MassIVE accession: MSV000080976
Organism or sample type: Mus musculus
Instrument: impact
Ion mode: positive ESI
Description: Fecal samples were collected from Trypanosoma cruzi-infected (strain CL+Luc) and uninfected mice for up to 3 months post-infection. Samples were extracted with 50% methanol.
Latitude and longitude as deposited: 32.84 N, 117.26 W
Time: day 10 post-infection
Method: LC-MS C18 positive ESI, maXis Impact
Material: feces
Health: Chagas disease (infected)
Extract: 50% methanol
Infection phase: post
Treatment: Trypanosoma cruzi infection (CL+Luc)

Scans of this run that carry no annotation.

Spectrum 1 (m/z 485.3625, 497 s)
strong (>30%): 485.3617
medium (5-30%): 483.3860

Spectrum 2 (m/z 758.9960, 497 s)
strong (>30%): 758.9939
medium (5-30%): 117.0948
weak (<5%): 115.0794 158.0797 175.1356 186.1284 233.1794 313.2008 333.1565 389.2533 391.1924 447.2966 449.2392 505.3384 623.3566 681.4051 729.4871 739.4479

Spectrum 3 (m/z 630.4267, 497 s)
strong (>30%): 87.0495 115.0801 117.0967 133.0904 157.1274 175.1368 371.2462 389.1853 389.2188 389.2496 425.2674 447.2656 505.2982 505.3387 563.3312 621.3992 626.8936 627.4049

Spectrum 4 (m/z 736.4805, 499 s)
strong (>30%): 736.4773
medium (5-30%): 117.0946
weak (<5%): 99.0858 103.0415 157.1098 157.1243 175.1376 186.1280 233.1782 313.1982 347.1699 389.2525 405.2088 447.2912 463.2516 637.3780 695.4194 707.4752

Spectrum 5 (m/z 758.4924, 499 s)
strong (>30%): 758.4922
medium (5-30%): 117.0949
weak (<5%): 99.0838 103.0438 157.1251 158.0807 175.1363 186.1270 233.1788 389.2543 391.1988 447.2917 505.3365 565.3154 623.3592 681.4048 729.4821 739.4525

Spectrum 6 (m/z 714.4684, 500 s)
strong (>30%): 714.4656
medium (5-30%): 117.0942
weak (<5%): 99.0848 103.0428 157.1070 175.1364 186.1282 233.1777 313.1995 361.1825 389.2495 419.2281 447.2935 477.2666 593.3469 651.3969 685.9668 709.4373

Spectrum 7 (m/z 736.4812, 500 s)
strong (>30%): 736.4795
medium (5-30%): 117.0949 175.1361
weak (<5%): 103.0435 115.0790 131.0751 157.1078 157.1244 186.1264 233.1780 389.2541 405.2119 447.2949 463.2546 521.2866 563.3793 637.3804 695.4211

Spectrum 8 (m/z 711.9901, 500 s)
strong (>30%): 103.0435 117.0951 175.1377 186.1275 233.1773 389.2543 447.2890 477.2714 535.3116 651.3939 708.4792
medium (5-30%): 157.1270 313.1975 371.2383 419.2240 593.3516 685.9711 709.4380

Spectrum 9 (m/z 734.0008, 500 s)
strong (>30%): 103.0423 117.0951 157.1246 175.1362 186.1271 233.1787 389.2539 447.2942 695.4145 730.4922 730.9929
medium (5-30%): 87.0480 99.0848 115.0777 405.2095 579.3323 637.3781 729.9869

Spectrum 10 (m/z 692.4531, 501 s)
strong (>30%): 692.4523
medium (5-30%): 117.0956
weak (<5%): 99.0854 103.0415 157.1229 175.1371 186.1306 233.1779 375.2078 389.2525 433.2424 447.2965 491.2877 505.3333 549.3250 607.3638 665.4171 689.4581

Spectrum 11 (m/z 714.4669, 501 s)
strong (>30%): 714.4653
medium (5-30%): 117.0949
weak (<5%): 99.0843 157.1071 175.1369 186.1282 233.1770 331.2114 361.1852 389.2525 419.2264 447.2906 477.2670 535.3107 563.3840 593.3514 651.3896 709.4286

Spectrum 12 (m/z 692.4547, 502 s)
strong (>30%): 692.4526
weak (<5%): 103.0430 117.0945 157.1084 157.1255 175.1357 186.1270 233.1767 371.2450 375.1967 389.2553 433.2458 447.2965 505.3328 549.3237 607.3683 663.9474 665.4072

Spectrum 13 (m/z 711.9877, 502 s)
strong (>30%): 103.0388 117.0947 175.1369 233.1774 447.2916 477.2658 593.3517 708.4752 709.4391
medium (5-30%): 157.1262 186.1276 361.1852 389.2552 419.2272 535.3112 651.3979 708.9771 709.1324

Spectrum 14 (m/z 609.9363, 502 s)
strong (>30%): 117.0953 175.1360 313.1990 331.2096 389.2502 447.2923 505.3370 563.3723 606.3934 606.7176
medium (5-30%): 89.0646 99.0840 115.0777 233.1783 255.1612 487.3239 506.3339 607.0529

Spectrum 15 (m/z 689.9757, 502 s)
strong (>30%): 117.0956 175.1359 233.1754 389.2528 433.2452 447.2936 491.2843 549.3260 607.3700 665.4133
medium (5-30%): 81.0362 99.0835 157.1100 157.1225 331.2141 375.1989 663.4495 686.4624

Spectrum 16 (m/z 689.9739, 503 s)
strong (>30%): 103.0422 117.0945 175.1363 233.1778 313.1998 375.2038 549.3262 607.3724 665.4114 686.4547 686.9612
medium (5-30%): 115.0794 157.1252 161.0855 389.2542 433.2411 630.4179 663.4441

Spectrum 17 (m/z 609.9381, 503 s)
strong (>30%): 99.0841 117.0948 175.1360 313.2032 389.2528 447.2939 505.3341 563.3777 606.3883 606.7247
medium (5-30%): 115.0790 233.1748 255.1585 331.2089 448.2887 506.3335 607.0469 607.3868

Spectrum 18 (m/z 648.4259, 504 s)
strong (>30%): 612.4149 648.4243
medium (5-30%): 117.0962 131.0742 586.3962 586.7163 590.7270 612.9150 613.4146 645.4134 645.7519 646.0818 646.4138
weak (<5%): 133.0888 175.1390 586.0529 591.0639 613.9276

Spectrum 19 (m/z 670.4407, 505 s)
strong (>30%): 670.4393
medium (5-30%): 117.0937 175.1355
weak (<5%): 87.0492 99.0825 117.0592 131.0758 233.1778 371.2428 389.2175 389.2487 447.2567 447.3004 505.3121 563.3499 621.3920 641.4477 641.9339

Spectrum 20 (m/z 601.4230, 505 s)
strong (>30%): 115.0821 117.0954 175.1373 331.2101 371.2440 389.2531 447.2927 505.3353 563.3871 597.3547 599.0358
medium (5-30%): 133.0898 233.1798 313.2037 426.2589 513.3159 599.3871 599.6989

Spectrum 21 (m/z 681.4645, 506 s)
strong (>30%): 679.4403 679.7731
medium (5-30%): 99.0847 103.0434 108.0904 117.0942 161.0855 175.1357 233.1781 389.2539 491.2895 549.3220 607.3879 620.4057 677.9260 678.4267 678.9474 679.9407

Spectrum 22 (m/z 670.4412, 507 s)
strong (>30%): 670.4404
medium (5-30%): 117.0946
weak (<5%): 117.0599 157.1277 175.1367 186.1283 233.1785 331.2080 389.2158 389.2487 447.2625 447.2887 505.3020 563.3425 621.3880 641.4362 641.9395 642.4397

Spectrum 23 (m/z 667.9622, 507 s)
strong (>30%): 117.0953 175.1357 641.4357 664.7636 665.1024 665.4307 665.7714
medium (5-30%): 117.0582 186.1287 233.1740 389.2538 447.2564 447.2964 505.3032 563.3391 622.3837 641.9388 664.4491

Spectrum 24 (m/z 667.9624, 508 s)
strong (>30%): 117.0950 664.4537 664.7666 665.0986 665.4357
medium (5-30%): 117.0579 175.1369 389.2177 389.2495 447.2648 505.3325 610.4110 621.3817 641.4435 641.9380 664.9525 665.7747 666.1008

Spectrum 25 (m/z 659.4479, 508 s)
strong (>30%): 115.0799 117.0956 175.1353 177.1167 447.2592 505.3222 656.4164
medium (5-30%): 99.0860 117.0583 233.1782 389.2270 491.3241 563.3483 564.3737 621.3785 623.3882 656.9398 657.4438

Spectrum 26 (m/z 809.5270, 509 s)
strong (>30%): 809.5265
medium (5-30%): 117.0953 175.1378
weak (<5%): 87.0490 133.0911 157.1076 157.1252 186.1269 233.1775 313.1966 331.2141 389.2518 447.2941 505.3318 551.3001 667.3933 725.4313 783.4755

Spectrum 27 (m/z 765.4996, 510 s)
strong (>30%): 765.5003
medium (5-30%): 117.0946 175.1376
weak (<5%): 99.0848 115.0788 157.1063 157.1246 186.1279 233.1783 347.1699 389.2517 447.2928 463.2519 521.2974 579.3313 637.3749 695.4244 753.4598

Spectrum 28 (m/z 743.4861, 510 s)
strong (>30%): 743.4874
medium (5-30%): 117.0954
weak (<5%): 99.0850 103.0444 157.1095 175.1362 186.1267 233.1768 313.2015 361.1837 389.2548 447.2955 477.2654 505.3358 535.3059 593.3515 621.4213 651.3885

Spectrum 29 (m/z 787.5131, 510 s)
strong (>30%): 787.5127
medium (5-30%): 117.0957 175.1357
weak (<5%): 115.0796 157.1089 157.1240 186.1279 233.1761 313.2029 389.2543 447.2974 449.2384 505.3350 563.3740 565.3212 623.3592 681.4066 739.4432

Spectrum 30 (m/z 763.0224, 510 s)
strong (>30%): 103.0430 117.0946 157.1252 175.1365 186.1283 233.1770 389.2532 405.2160 447.2935 637.3804 695.4179 753.4541 759.5065
medium (5-30%): 115.0792 157.1093 505.3384 579.3363 760.0159

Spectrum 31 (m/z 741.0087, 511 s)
strong (>30%): 117.0949 175.1374 233.1799 389.2527 447.2963 709.4329
medium (5-30%): 87.0483 115.0789 157.1060 157.1247 186.1277 313.2025 419.2305 467.3139 505.3361 593.3491 651.3900 737.4934

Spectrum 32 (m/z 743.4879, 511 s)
strong (>30%): 743.4865
medium (5-30%): 117.0950
weak (<5%): 99.0845 103.0441 157.1071 157.1248 175.1358 186.1285 233.1783 361.1835 389.2546 447.2939 477.2667 505.3338 535.3111 593.3546 651.3954 709.4317

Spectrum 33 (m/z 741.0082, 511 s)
strong (>30%): 103.0437 117.0948 157.1097 157.1250 175.1369 186.1272 233.1782 331.2138 389.2525 419.2269 447.2933 477.2659 535.3123 593.3563 709.4319 737.4911
medium (5-30%): 205.1087 563.3775

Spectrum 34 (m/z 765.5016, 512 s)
strong (>30%): 765.4995
medium (5-30%): 117.0945 175.1375
weak (<5%): 99.0844 103.0438 115.0797 157.1094 157.1243 186.1281 233.1767 389.2504 447.2932 463.2467 505.3362 521.2871 637.3745 695.4181 753.4525

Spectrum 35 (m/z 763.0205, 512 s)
strong (>30%): 117.0939 175.1381 759.5128 760.0135
medium (5-30%): 87.0488 99.0843 157.1279 176.1424 186.1285 233.1792 389.2525 447.2914 505.3341 579.3342 695.4118 753.4767 759.0041 761.4782

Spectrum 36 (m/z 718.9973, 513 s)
strong (>30%): 103.0436 117.0954 157.1083 175.1360 233.1771 375.1987 389.2516 447.2952 491.2841 607.3667 665.4066
medium (5-30%): 87.0488 99.0852 108.0908 157.1233 161.0890 433.2447 549.3265

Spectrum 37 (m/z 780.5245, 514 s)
strong (>30%): 780.5231
medium (5-30%): 117.0956 175.1362 389.2481 778.8668
weak (<5%): 99.0858 115.0794 157.1075 157.1254 186.1270 233.1765 447.2905 493.2997 505.3346 563.3729 609.3845 725.4738 776.9896

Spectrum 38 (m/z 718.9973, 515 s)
strong (>30%): 103.0437 115.0774 117.0949 157.1265 175.1360 186.1259 233.1799 389.2520 433.2449 491.2834 505.3395 549.3278 607.3697 665.4088 715.4836
medium (5-30%): 133.0902 331.2112 563.3836

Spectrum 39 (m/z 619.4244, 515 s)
strong (>30%): 87.0477 89.0653 115.0788 117.0943 133.0926 157.1066 175.1356 186.1270 233.1796 331.2112 389.2532 426.2505 433.2689 447.2964 455.2739 505.3405 513.3152 597.3447

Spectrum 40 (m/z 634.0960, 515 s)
strong (>30%): 117.0947 175.1350 233.1804 313.2027 331.2098 389.2508 390.2585 447.2962 448.2970 505.3329 563.3769 583.3371 621.4223
medium (5-30%): 99.0861 115.0795 133.0900 371.2444 506.3433

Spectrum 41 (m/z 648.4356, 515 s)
strong (>30%): 612.4189 648.4272
medium (5-30%): 99.0840 117.0943 157.1212 175.1372 233.1769 331.2126 389.2540 447.2930 505.3358 563.3859 591.0620 612.9173 613.4235 645.0778 645.4197 645.7454

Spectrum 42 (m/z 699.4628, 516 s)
strong (>30%): 699.4604
medium (5-30%): 117.0953
weak (<5%): 99.0852 133.0904 157.1253 175.1347 186.1275 233.1799 389.2133 389.2493 447.2603 505.2956 563.3422 621.3796 639.4169 670.4582 679.4248 697.0880

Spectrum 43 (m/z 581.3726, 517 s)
strong (>30%): 581.3713
medium (5-30%): 103.0448 117.0954 175.1355 313.1969 331.2127 389.2520 421.2110 447.2957 454.2686 505.3323 563.3851
weak (<5%): 87.0478 89.0629 133.0906 371.2420 429.2780 483.2887

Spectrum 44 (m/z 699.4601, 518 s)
strong (>30%): 699.4615
medium (5-30%): 117.0942
weak (<5%): 99.0845 117.0603 133.0887 157.1074 175.1367 233.1749 389.2152 389.2519 447.2614 447.2902 505.2987 563.3409 621.3803 670.4592 670.9605 679.4391

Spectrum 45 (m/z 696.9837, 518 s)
strong (>30%): 115.0779 117.0578 117.0938 157.1235 175.1365 233.1802 255.1611 389.2198 389.2553 447.2597 447.2896 505.2992 670.4634 670.9642 679.4274 693.4772
medium (5-30%): 157.1090 621.4068

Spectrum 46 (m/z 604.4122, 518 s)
strong (>30%): 115.0778 117.0956 133.0899 166.0933 175.1384 255.1600 313.1992 375.2274 389.2516 433.2636 437.2369 447.2941 491.3009 495.2798 505.3375 553.3202 563.3804 601.0549

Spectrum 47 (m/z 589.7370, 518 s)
strong (>30%): 99.0850 117.0945 133.0890 175.1368 313.1997 389.2539 393.2131 447.2957 505.3384 567.3432 586.7166
medium (5-30%): 331.2085 382.2228 487.3250 509.2934 563.3736 585.3732 586.3687

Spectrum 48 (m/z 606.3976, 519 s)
strong (>30%): 606.3970
medium (5-30%): 117.0954 175.1355 389.2526 447.2916 462.2828 505.3360 549.3511 553.3204 563.3775 603.4055 604.4039
weak (<5%): 99.0844 115.0797 197.1191 331.2136 437.2358 491.3086

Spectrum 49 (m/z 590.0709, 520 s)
strong (>30%): 115.0795 117.0956 133.0897 144.0801 157.1250 175.1370 233.1751 313.2027 353.2040 389.2521 393.2098 447.2966 451.2570 505.3354 567.3350 586.7173
medium (5-30%): 331.2122 448.2905

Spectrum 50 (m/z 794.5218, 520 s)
strong (>30%): 794.5219
medium (5-30%): 117.0942
weak (<5%): 157.1073 157.1252 175.1357 186.1277 215.1472 233.1793 389.2547 405.2102 447.2938 463.2541 505.3383 521.2975 637.3742 695.4185 753.4502 791.8383

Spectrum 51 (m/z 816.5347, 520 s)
strong (>30%): 816.5344
medium (5-30%): 117.0950 157.1082 175.1362
weak (<5%): 103.0418 157.1242 186.1292 233.1802 333.1575 389.2550 447.2922 449.2369 505.3384 507.2827 565.3196 681.3974 739.4442 797.4900

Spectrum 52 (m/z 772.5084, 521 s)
strong (>30%): 772.5085
medium (5-30%): 117.0949 175.1364
weak (<5%): 99.0837 103.0430 157.1081 186.1284 233.1778 389.2544 447.2922 477.2654 505.3361 535.3120 563.3770 593.3514 651.3952 709.4324 767.4732

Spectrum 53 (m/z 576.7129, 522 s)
strong (>30%): 576.7116
medium (5-30%): 117.0944 133.0897 175.1374 313.2002 331.2142 389.2547 407.2260 418.2575 447.2899 465.2650 505.3348 563.3679 574.3631
weak (<5%): 233.1778 349.1870 371.2410 574.6954

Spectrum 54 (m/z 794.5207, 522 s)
strong (>30%): 794.5202
medium (5-30%): 117.0952 175.1366
weak (<5%): 99.0853 103.0438 157.1090 157.1257 186.1275 233.1787 389.2507 405.2086 447.2958 505.3344 579.3358 637.3787 695.4257 753.4494 791.5179

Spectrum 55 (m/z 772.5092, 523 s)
strong (>30%): 772.5092
medium (5-30%): 117.0951 175.1369
weak (<5%): 87.0489 157.1071 157.1255 186.1281 233.1795 313.1991 389.2529 447.2948 477.2671 505.3334 563.3785 593.3540 651.3951 709.4344 767.4830

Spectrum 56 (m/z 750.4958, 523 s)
strong (>30%): 750.4938
medium (5-30%): 117.0952 175.1362 389.2557 747.4803 747.8178 748.1534
weak (<5%): 103.0424 157.1076 233.1786 375.2012 433.2403 447.2975 491.2878 505.3344 607.3687 665.4072 748.4840

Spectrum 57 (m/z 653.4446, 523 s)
strong (>30%): 99.0852 117.0943 133.0900 157.1265 175.1369 233.1756 331.2102 389.2502 419.2554 433.2698 447.2895 505.3378 595.4045 595.7292 637.4123 650.0782 650.4138
medium (5-30%): 87.0480

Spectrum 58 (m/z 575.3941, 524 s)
strong (>30%): 87.0486 117.0948 157.1083 175.1357 313.2007 331.2043 349.1901 371.2416 389.2520 400.7732 407.2300 447.2906 448.2997 505.3338 506.3291 563.3744 573.4459
medium (5-30%): 89.0627

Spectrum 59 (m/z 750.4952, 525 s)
strong (>30%): 750.4952
medium (5-30%): 747.4898 747.8214 748.1561
weak (<5%): 103.0441 117.0949 157.1086 175.1380 233.1767 389.2534 433.2421 447.2928 505.3365 563.3723 607.3693 665.4039 723.4510 748.4886

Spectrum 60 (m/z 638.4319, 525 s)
strong (>30%): 117.0953 133.0886 175.1369 233.1767 389.2533 447.2924 505.3343 563.3720 635.7450
medium (5-30%): 89.0655 99.0832 157.1251 177.1143 186.1289 313.1971 331.2150 491.3166 635.4168
